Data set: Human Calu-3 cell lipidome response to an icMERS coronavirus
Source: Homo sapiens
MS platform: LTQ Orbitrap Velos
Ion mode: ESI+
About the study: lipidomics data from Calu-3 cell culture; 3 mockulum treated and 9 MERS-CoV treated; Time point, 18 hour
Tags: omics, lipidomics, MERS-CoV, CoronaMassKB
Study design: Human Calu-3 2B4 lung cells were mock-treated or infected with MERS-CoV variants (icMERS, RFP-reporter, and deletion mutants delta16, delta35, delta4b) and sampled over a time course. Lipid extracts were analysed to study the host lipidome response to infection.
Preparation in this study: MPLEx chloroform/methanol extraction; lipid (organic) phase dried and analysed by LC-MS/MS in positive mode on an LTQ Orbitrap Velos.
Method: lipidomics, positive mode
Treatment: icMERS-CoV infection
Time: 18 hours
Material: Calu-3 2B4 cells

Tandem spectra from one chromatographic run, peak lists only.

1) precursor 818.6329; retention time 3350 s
m/z  Relative
183.9549  78
552.5405  6
633.5851  17
677.6512  5
758.6548  8
759.5875  45
760.6266  100
800.7758  3

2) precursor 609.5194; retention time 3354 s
m/z  Relative
203.1260  7
213.1462  6
267.2296  5
269.1880  12
277.2859  6
279.2531  100
285.1922  8
287.2484  12
305.2629  36
311.2582  8
355.1668  8
517.5572  8
535.6243  8
553.5000  6
573.5650  6
590.7798  8
591.5955  52
592.6104  5

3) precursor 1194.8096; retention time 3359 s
m/z  Relative
563.2449  13
619.3113  20
675.4078  41
729.2299  60
731.4677  58
784.0077  4
785.2304  96
786.0733  5
787.4764  12
839.8807  7
841.2445  100
842.0185  6
843.5812  9
896.6704  18
897.4429  45
899.6158  12
952.9405  5
953.5486  11

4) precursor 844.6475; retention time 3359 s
m/z  Relative
111.8975  4
118.9250  4
146.9813  36
147.9846  5
184.0726  100
219.1732  17
220.1768  9
226.9637  4
328.2997  4
468.0688  4
525.7493  4
568.7421  5
639.5579  15
661.5428  29
679.2870  5
681.0020  5
785.5378  29
798.3718  4

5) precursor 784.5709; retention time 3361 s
m/z  Relative
124.9994  3
146.9814  100
147.9847  8
148.9854  9
184.0727  72
577.5204  4
578.5198  11
579.5236  39
599.4986  5
600.4993  12
601.5051  45
725.4958  11

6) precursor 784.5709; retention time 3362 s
m/z  Relative
183.9802  3
600.5920  15
601.5885  9
723.7982  13
724.6252  100
725.4849  59

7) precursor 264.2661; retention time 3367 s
m/z  Relative
82.1088  36
96.0345  11
107.0667  11
109.1351  22
121.0349  22
135.1501  33
137.0558  8
149.1336  24
151.1483  16
154.0531  9
161.1028  16
165.1181  30
189.1735  17
204.0771  16
222.0861  17
245.2836  88
246.1551  100
247.1884  40

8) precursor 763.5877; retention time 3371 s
m/z  Relative
183.9933  100
184.9997  39
185.9793  25
763.5905  20

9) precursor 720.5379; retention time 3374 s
m/z  Relative
184.0727  100
185.0763  16
186.0770  7
579.5234  21

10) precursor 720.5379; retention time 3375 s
m/z  Relative
184.0160  11
577.6336  11
578.7128  22
579.6090  100

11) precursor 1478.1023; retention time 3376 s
m/z  Relative
692.5629  23
705.8785  4
706.6848  4
717.7422  7
718.6891  100
732.6534  19
744.7515  18
748.8009  4
760.6436  83
761.7346  8
774.7380  16
786.6965  16
788.8246  8
800.7473  5
901.0878  4
927.7378  5
943.7786  8
1419.2740  12

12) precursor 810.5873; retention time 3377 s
m/z  Relative
184.0248  24
625.6872  3
626.6608  16
627.6473  7
749.9808  16
750.6938  100
751.5042  32

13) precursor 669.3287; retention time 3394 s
m/z  Relative
277.2838  13
295.2834  100
296.2608  12
340.0006  40
652.2291  58
653.2245  10

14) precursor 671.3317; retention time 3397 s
m/z  Relative
277.3327  7
295.2688  62
296.3045  23
297.3691  27
339.9988  15
341.0597  10
342.0414  14
652.1666  4
653.1154  11
654.2558  100

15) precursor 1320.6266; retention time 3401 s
m/z  Relative
782.8615  15
808.7171  25
813.8246  14
858.5809  42
962.9459  21
1004.9536  35
1029.8452  24
1102.7223  22
1106.3643  14
1149.9097  27
1150.8931  14
1231.8961  21
1263.0745  30
1276.1193  16
1285.2278  22
1302.1996  26
1303.1029  21
1308.2635  100

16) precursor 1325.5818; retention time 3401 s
m/z  Relative
566.7364  11
575.6870  4
721.8026  7
756.7922  4
758.7586  12
759.7316  9
760.7811  84
761.8296  7
782.8118  10
786.6957  100
787.7714  15
788.8254  7
858.2379  4
949.9141  4
1151.9467  4
1265.0255  6
1265.9713  8
1307.5059  5

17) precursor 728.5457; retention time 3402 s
m/z  Relative
95.0849  3
266.2833  3
267.2871  4
338.2763  3
363.2884  53
364.2914  100
365.2935  70
366.2655  9

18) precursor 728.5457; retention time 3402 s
m/z  Relative
363.3834  16
364.3404  85
365.2964  100
366.2762  41
390.3604  3
587.6138  6
669.5675  4
710.6502  23

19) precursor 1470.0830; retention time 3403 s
m/z  Relative
363.3994  16
364.3245  17
586.6793  7
603.7585  100
604.6855  74
719.8653  7
726.6393  35
727.7048  44
744.7506  54
745.6812  53
792.5247  9
920.9253  6
967.0300  15
967.9641  26
1174.1212  6
1335.1340  6
1367.5579  8
1453.4655  11

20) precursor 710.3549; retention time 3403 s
m/z  Relative
93.0692  3
95.0849  7
109.1006  5
120.9656  18
121.1005  5
135.1160  4
164.0077  13
184.0733  3
266.2831  100
267.2868  83
268.2900  5
279.2675  6

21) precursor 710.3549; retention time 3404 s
m/z  Relative
163.9161  4
266.2877  26
267.2844  27
386.3563  8
507.5637  3
547.7049  4
563.6229  4
569.7700  4
587.6562  4
649.7709  3
653.6321  4
654.5920  5
667.5312  100
691.7179  7
692.6738  13
693.6459  9

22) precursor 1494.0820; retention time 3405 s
m/z  Relative
364.3775  11
603.6998  61
627.6393  45
726.7306  26
732.7908  16
733.7979  40
734.6715  100
744.7339  34
748.8582  19
750.7383  42
760.1648  11
760.7833  92
761.7631  30
762.7409  15
768.6899  79
774.7108  25
990.9663  13
994.9600  11

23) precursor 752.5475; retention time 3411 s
m/z  Relative
359.2427  4
360.2516  7
361.2560  4
363.3119  29
364.2686  15
365.2628  16
366.2712  7
387.3358  3
388.3412  7
389.4459  6
390.2873  100
392.2782  18
393.2712  24
394.2717  14
611.5709  16
733.6397  3
734.5821  21

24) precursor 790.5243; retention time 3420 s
m/z  Relative
120.9657  25
145.9975  3
164.0079  48
184.0728  19
185.0764  3
341.3039  13
443.2519  4
463.2209  6
605.5488  16
606.5519  4
627.5328  25
628.5359  6
649.5147  100
650.5189  27
667.5256  4
747.4913  14
748.4957  4
790.5302  3

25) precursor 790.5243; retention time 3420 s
m/z  Relative
184.0322  7
605.6553  80
649.6211  100
667.6263  6
731.6014  10
747.5571  100

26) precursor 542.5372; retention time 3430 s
m/z  Relative
95.0852  4
256.2630  8
257.2663  14
258.2693  5
266.2829  12
267.2869  24
268.2901  10
284.2934  17
285.2971  31
286.3000  19
302.3052  3
303.3081  4
506.5184  9
524.5288  100

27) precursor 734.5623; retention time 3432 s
m/z  Relative
184.0173  100
185.0279  4
292.3040  3
339.9819  3
593.6536  7
610.6689  3

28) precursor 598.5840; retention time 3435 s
m/z  Relative
90.0696  41
91.8760  39
95.0851  60
127.0747  100
155.0826  37
195.9943  36
274.2307  38
293.2834  58
386.3585  42
485.3184  54
486.3286  56
542.3875  51

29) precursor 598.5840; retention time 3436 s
m/z  Relative
143.0023  8
171.1142  12
199.1820  5
255.2208  5
300.2723  6
325.3016  5
437.4882  11
465.4508  44
479.4899  9
492.9354  6
493.5611  45
521.5574  28
535.7026  5
540.6495  14
542.5016  8
580.1100  15
580.8665  72
581.5976  100

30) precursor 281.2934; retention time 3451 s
m/z  Relative
94.9835  6
137.1021  7
139.1018  5
164.1718  4
165.1306  4
165.9905  3
171.0871  6
198.1207  3
221.1382  3
245.2214  8
246.2445  30
247.2256  16
263.2367  40
264.2276  100
265.2450  30

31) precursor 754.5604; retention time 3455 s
m/z  Relative
95.0846  6
120.9656  55
145.9981  6
146.9815  14
164.0078  100
266.2831  6
267.2868  11
364.2593  10
365.2635  14
389.3035  35
390.3067  74
391.3100  53
441.2352  6
571.4635  8
591.5319  97
613.5139  100
695.4987  10
711.4897  24

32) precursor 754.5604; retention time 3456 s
m/z  Relative
266.2537  3
267.2767  5
364.2813  86
365.2719  100
366.2731  46
389.3412  23
390.3266  51
391.3265  37
613.6021  17
695.5577  10
711.5305  27
735.7011  10
736.6275  32

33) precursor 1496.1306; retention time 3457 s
m/z  Relative
124.9992  6
184.0726  100
185.0761  17
186.0770  6

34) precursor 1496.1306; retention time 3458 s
m/z  Relative
720.6930  61
721.6804  92
722.7488  39
746.8071  23
747.7842  65
748.6825  100
749.6492  73
750.6614  22
762.6934  18
774.7760  26
775.7903  35
776.6943  33
789.6318  13
790.7425  16
1123.8534  42
1136.3717  25
1137.1298  33
1349.9435  13

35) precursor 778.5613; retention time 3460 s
m/z  Relative
184.0096  6
385.3075  21
386.3217  35
387.3358  22
389.3470  28
390.3247  70
392.3403  71
393.3224  100
394.3069  44
464.3972  4
490.4128  3
637.6273  5
734.6174  6
759.6786  14
760.6390  44

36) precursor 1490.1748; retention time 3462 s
m/z  Relative
720.6686  5
744.7009  69
745.8507  17
746.6837  100
758.6946  13
760.7072  12
770.6592  4
927.7041  9
929.7371  5
1431.1168  6

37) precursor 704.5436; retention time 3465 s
m/z  Relative
339.3082  17
340.2899  27
341.2648  17
364.2761  69
365.2539  100
366.2480  53
390.2801  4
391.2753  5
392.3001  4
685.6156  9
686.5928  32

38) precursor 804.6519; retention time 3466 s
m/z  Relative
418.3088  6
419.3984  9
420.4078  5
605.6077  100
619.6472  12
635.5721  8
745.6016  15
746.6682  45
747.5679  3
786.5618  6

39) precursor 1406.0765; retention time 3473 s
m/z  Relative
339.2473  14
340.2875  11
364.2513  38
365.2475  22
366.2482  5
561.5179  9
562.5682  15
563.5693  7
685.6724  6
702.5577  63
703.6067  100
704.5722  59
924.7618  8
925.7915  27
926.8035  33

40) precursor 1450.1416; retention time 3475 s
m/z  Relative
746.6979  62
747.6758  100
748.7164  67
969.8167  3
970.9718  7

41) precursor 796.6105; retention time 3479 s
m/z  Relative
183.9598  100
184.9328  12
526.3531  3
527.3670  5
613.5596  4
655.5883  9
736.6012  33
737.5530  28

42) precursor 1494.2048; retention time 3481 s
m/z  Relative
746.7289  63
747.7095  100
748.6825  55
760.6754  10
761.7127  17
762.7150  9
929.7571  4
930.7607  8
931.7625  6
1435.2986  6

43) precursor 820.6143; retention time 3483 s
m/z  Relative
183.9797  100
679.6169  11

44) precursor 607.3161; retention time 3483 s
m/z  Relative
223.0510  17
224.0545  10
241.0615  7
242.0646  5
279.1133  67
280.1167  70
281.1192  24
297.1237  10
298.1271  13
336.1791  7
343.0839  7
344.0880  10
361.0957  6
362.0978  5
494.1907  8
495.1952  7
551.2579  6
607.3192  100

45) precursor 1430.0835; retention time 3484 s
m/z  Relative
339.2762  19
364.2591  18
390.2679  35
462.3246  3
561.5820  10
587.5873  14
684.6160  4
702.5596  59
710.6394  4
728.5619  100
950.7867  43

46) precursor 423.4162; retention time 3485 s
m/z  Relative
331.4984  7
333.5227  4
349.5170  17
351.4939  6
369.5084  100
370.3036  26

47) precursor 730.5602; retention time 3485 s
m/z  Relative
184.0726  60
292.2993  4
293.3025  6
339.2881  65
340.2914  100
341.2941  60
390.2754  11
391.2785  16
392.2832  9

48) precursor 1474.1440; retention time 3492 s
m/z  Relative
364.3931  4
563.7397  4
728.6704  4
746.6776  72
747.3100  4
772.6135  100
774.2766  5
869.6833  4
911.8086  3
995.0289  38
995.8041  6
1020.9677  6
1126.0273  3
1260.0399  3
1335.9751  5
1456.2546  5

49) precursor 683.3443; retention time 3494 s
m/z  Relative
291.2482  13
309.3023  92
311.3165  6
340.0071  30
441.4231  6
442.3900  5
536.4108  4
537.6038  52
559.6139  20
562.5815  13
563.6293  31
584.6428  18
585.6772  16
625.7065  4
627.6494  11
647.8263  4
664.7020  13
666.1536  100

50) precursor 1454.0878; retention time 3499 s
m/z  Relative
339.2451  4
361.2487  8
364.2319  10
392.2561  28
561.5369  6
611.5809  10
702.5388  37
734.7175  3
752.5449  100
952.7755  18
974.7461  16

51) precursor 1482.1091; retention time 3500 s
m/z  Relative
392.3350  19
720.6642  62
721.6699  24
728.7480  24
734.6582  57
735.7232  100
736.6710  43
746.7664  20
747.7127  40
748.6841  49
752.6928  46
753.6794  29
754.6442  16
762.1252  21
762.7933  32
763.9377  24
945.8186  19
1337.0854  32

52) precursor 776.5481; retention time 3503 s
m/z  Relative
184.0173  4
392.3260  5
414.3289  8
415.3187  9
481.3121  4
482.3054  5
634.6319  16
635.6305  9
652.6620  9
653.7149  4
731.8331  10
732.6047  100
733.5276  59

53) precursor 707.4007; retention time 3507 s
m/z  Relative
183.9629  5
321.9839  33
333.3311  28
351.3080  100
561.5753  3
583.5364  6
587.5717  5
609.5596  7
688.5780  3
690.2213  53

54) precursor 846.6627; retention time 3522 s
m/z  Relative
124.9993  6
146.9812  7
184.0725  100

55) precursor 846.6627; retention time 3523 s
m/z  Relative
183.9561  13
660.7365  4
661.6594  22
663.6564  4
786.5251  17
787.5892  100
788.6652  56
828.8274  4

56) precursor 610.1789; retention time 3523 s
m/z  Relative
147.0656  13
149.0448  22
221.0843  50
222.0850  8
239.0949  9
266.9989  28
267.9990  6
281.0511  33
282.0516  8
285.0094  27
299.0613  14
326.9655  6
355.0695  100
356.0699  34
357.0671  9
400.9842  21
401.9847  8
415.0365  10

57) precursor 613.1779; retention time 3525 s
m/z  Relative
149.0445  20
221.0838  38
222.0844  27
223.0802  22
267.9983  15
268.9952  14
281.0501  20
282.0511  18
283.0472  21
285.0089  14
286.0093  14
287.0061  14
355.0688  47
356.0695  81
357.0667  100
358.0670  90
402.9810  16
403.9815  21

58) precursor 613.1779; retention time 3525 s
m/z  Relative
221.1061  5
222.1007  3
223.0894  3
281.0918  4
282.0926  4
283.0862  5
355.1821  45
356.1630  65
357.1244  100
358.0780  64
372.1547  4
373.1252  6
374.1353  5
579.1797  4
580.2061  8
596.2253  3

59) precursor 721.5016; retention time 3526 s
m/z  Relative
184.0301  100
185.0319  17
186.0408  3
580.6500  28
581.6491  11
597.7744  3
598.7397  4
599.7273  7
663.5891  16
703.6803  3
704.7869  3
705.7156  5

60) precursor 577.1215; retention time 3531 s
m/z  Relative
95.0848  9
147.0651  27
149.0443  39
221.0835  100
239.0943  18
266.9981  19
281.0500  51
285.0089  17
296.2934  12
299.0607  25
308.2923  8
313.3191  7
326.9641  17
344.9751  9
355.0681  45
400.9832  57
415.0349  19
418.9925  10

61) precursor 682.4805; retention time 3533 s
m/z  Relative
297.2351  25
311.3460  19
346.0793  8
439.3878  8
440.3233  7
480.2220  13
538.6359  11
541.4903  8
549.6741  8
552.6452  14
562.6042  12
584.6505  15
626.4459  10
629.5981  8
647.6322  19
654.3262  7
664.6191  59
665.5625  100

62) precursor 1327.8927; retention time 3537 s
m/z  Relative
439.2354  6
440.2762  6
495.3297  22
496.3470  27
497.3427  8
551.4155  18
552.4834  20
553.5104  9
607.4854  21
608.4921  33
609.4929  14
663.4924  57
664.5619  100
665.5701  48

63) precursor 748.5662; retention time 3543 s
m/z  Relative
184.0725  100
185.0762  25
186.0770  10
607.5533  9

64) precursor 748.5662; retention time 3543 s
m/z  Relative
184.0005  14
184.9887  3
605.6265  9
606.6729  15
607.5993  100
608.2693  3

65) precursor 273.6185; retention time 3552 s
m/z  Relative
147.1047  10
185.2380  11
189.1223  9
190.1663  13
191.0645  14
206.1958  10
213.1209  30
214.1190  18
215.0858  13
217.2029  9
231.2752  26
232.0935  15
239.1808  53
245.1835  12
246.1247  17
255.2760  50
256.1592  48
257.1167  100

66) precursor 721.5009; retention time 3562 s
m/z  Relative
183.9972  100
185.0151  20
575.6270  7
580.7098  13
597.7648  7
601.7220  3
606.6497  5
623.6438  4
663.0854  5
663.7693  4
703.7221  10
704.7567  4

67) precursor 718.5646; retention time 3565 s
m/z  Relative
184.0085  85
325.2643  5
326.2530  8
339.2719  15
340.2734  22
341.3080  16
364.2491  6
365.2555  11
378.2964  61
379.2968  100
380.2833  56
392.3411  22
393.3169  37
394.2900  25
478.4258  5
577.5974  68
699.8809  8
700.6293  36

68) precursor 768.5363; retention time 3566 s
m/z  Relative
97.1005  5
120.9655  53
146.9813  55
164.0078  93
184.0726  87
236.2364  9
250.2515  5
265.2517  5
341.3037  5
441.2357  9
443.2517  5
563.5370  46
585.5200  24
605.5479  100
627.5294  95
670.4712  5
709.5107  81
725.5059  17

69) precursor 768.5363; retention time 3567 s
m/z  Relative
184.0396  4
407.3914  3
588.6754  4
613.6680  5
627.6794  38
708.9277  15
709.6625  100
725.5945  48

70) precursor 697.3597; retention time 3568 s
m/z  Relative
305.3067  18
323.3011  100
340.0110  29
679.5685  14
680.3626  47

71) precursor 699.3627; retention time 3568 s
m/z  Relative
280.3204  5
305.3389  19
306.3174  6
323.3474  84
324.3885  39
325.3917  47
340.0513  17
341.0897  11
342.1391  24
680.2005  3
681.1748  11
682.3646  100

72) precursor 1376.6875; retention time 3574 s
m/z  Relative
428.6671  56
579.4979  40
639.7231  32
741.7538  45
747.7372  89
780.6223  46
790.6073  27
795.6541  50
808.7068  35
810.0051  84
810.7841  63
1013.0529  32
1143.1132  85
1215.7688  34
1244.4407  46
1316.4432  100
1358.3812  71
1359.1434  69

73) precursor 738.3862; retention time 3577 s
m/z  Relative
294.3228  5
295.2969  5
378.3011  6
400.3270  8
414.3210  3
575.5887  3
597.6391  5
615.7087  3
679.6777  3
695.5818  100
720.6678  6

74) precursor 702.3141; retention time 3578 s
m/z  Relative
95.0848  4
97.1006  4
247.2425  3
266.2827  6
311.2544  5
339.2881  100
364.2599  13
702.3187  93
